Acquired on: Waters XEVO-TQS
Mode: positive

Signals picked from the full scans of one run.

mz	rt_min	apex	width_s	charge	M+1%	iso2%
155.086	12.25	2.2e6	24	-	-	-
232.857	12.25	2.1e6	14	-	-	-
171.031	12.25	2.0e6	18	-	-	-
112.605	12.28	2.3e6	18	-	-	-
166.619	12.28	2.1e6	26	-	-	-
320.263	12.32	2.0e6	26	-	-	-
233.298	12.32	2.0e6	18	-	-	-
183.384	12.35	2.9e6	36	-	-	-
154.834	12.35	2.8e6	34	-	-	-
381.135	12.38	2.3e6	34	-	-	-
155.212	12.38	2.2e6	22	-	-	-
248.549	12.38	2.0e6	32	-	-	-
374.455	12.38	2.0e6	8	-	-	-
242.184	12.42	3.1e6	20	-	-	-
232.920	12.42	2.6e6	34	-	-	-
167.061	12.42	2.5e6	58	-	-	-
232.794	12.42	2.3e6	34	-	-	-
325.241	12.42	2.1e6	28	-	-	-
242.247	12.45	2.7e6	14	-	-	-
318.435	12.45	2.5e6	48	-	-	-
380.883	12.45	2.4e6	28	-	-	-
324.926	12.45	2.1e6	16	-	-	-
318.940	12.45	2.1e6	24	-	-	-
350.384	12.45	2.1e6	22	-	-	-
167.250	12.45	2.1e6	36	-	-	-
232.730	12.45	2.0e6	10	-	-	-
112.983	12.45	2.0e6	14	-	-	-
244.830	12.48	2.0e6	18	-	-	-
352.716	12.52	3.5e6	70	-	-	-
353.346	12.52	2.7e6	32	-	-	-
233.046	12.52	2.5e6	28	-	-	-
167.124	12.52	2.4e6	20	-	-	-
163.783	12.52	2.2e6	20	-	-	-
166.745	12.52	2.1e6	16	-	-	-
277.159	12.55	2.1e6	18	-	-	-
279.554	12.62	2.3e6	10	-	-	-
380.946	12.62	2.2e6	12	-	-	-
380.631	12.62	2.2e6	22	-	-	-
232.983	12.65	2.7e6	36	-	-	-
381.009	12.65	2.6e6	44	-	-	-
340.806	12.65	2.1e6	18	-	-	-
232.857	12.68	2.4e6	14	-	-	-
277.096	12.68	1.8e6	12	-	-	-
352.905	12.72	3.9e6	70	2	70	-
353.220	12.72	3.6e6	38	-	-	-
353.094	12.72	3.4e6	68	-	-	-
252.456	12.72	2.8e6	26	-	-	-
279.617	12.72	2.3e6	14	-	-	-
317.175	12.75	7.3e6	86	2	35	-
352.842	12.75	3.7e6	18	-	-	-
352.653	12.75	3.1e6	60	-	-	-
248.801	12.75	3.1e6	54	-	-	-
352.590	12.75	2.8e6	66	-	-	-
227.626	12.75	2.4e6	30	-	-	-
242.373	12.75	2.3e6	10	-	-	-
170.842	12.75	2.2e6	18	-	-	-
249.368	12.75	2.0e6	14	-	-	-
171.031	12.75	2.0e6	10	-	-	-
317.049	12.78	7.6e6	88	-	-	-
317.112	12.78	7.0e6	76	-	-	-
317.301	12.78	6.7e6	60	-	-	-
228.130	12.78	3.6e6	62	-	-	-
324.989	12.78	3.0e6	28	-	-	-
248.990	12.78	3.0e6	48	-	-	-
325.052	12.78	2.8e6	32	-	-	-
325.115	12.78	2.7e6	36	-	-	-
248.738	12.78	2.5e6	44	-	-	-
248.864	12.78	2.4e6	42	-	-	-
316.860	12.82	8.8e6	74	2	60	-
316.923	12.82	8.2e6	88	2	45	-
316.734	12.82	7.8e6	40	-	-	-
316.986	12.82	7.6e6	102	-	-	-
316.797	12.82	7.6e6	92	-	-	-
316.671	12.82	7.4e6	88	-	-	-
317.238	12.82	6.8e6	102	-	-	-
316.608	12.82	6.7e6	56	-	-	-
364.940	12.82	6.4e6	122	-	-	-
279.365	12.82	6.0e6	172	-	-	-
365.003	12.82	5.7e6	144	-	-	-
251.889	12.82	5.6e6	16	-	-	-
252.141	12.82	5.5e6	22	-	-	-
316.482	12.82	5.3e6	44	-	-	-
252.393	12.82	4.7e6	20	-	-	-
251.637	12.82	4.7e6	16	-	-	-
251.574	12.82	4.3e6	14	-	-	-
279.428	12.82	3.8e6	66	-	-	-
318.246	12.82	3.4e6	70	-	-	-
353.283	12.82	3.0e6	58	-	-	-
428.834	12.82	2.4e6	16	-	-	-
318.498	12.82	2.4e6	14	-	-	-
267.202	12.82	2.3e6	14	-	-	-
316.545	12.85	7.3e6	72	-	-	-
251.763	12.85	6.5e6	22	-	-	-
251.952	12.85	5.9e6	36	-	-	-
252.204	12.85	5.7e6	28	-	-	-
251.826	12.85	5.7e6	24	-	-	-
252.015	12.85	5.5e6	36	-	-	-
498.586	12.85	5.4e6	16	2	94	-
252.267	12.85	5.1e6	20	-	-	-
498.838	12.85	4.9e6	14	2	88	-
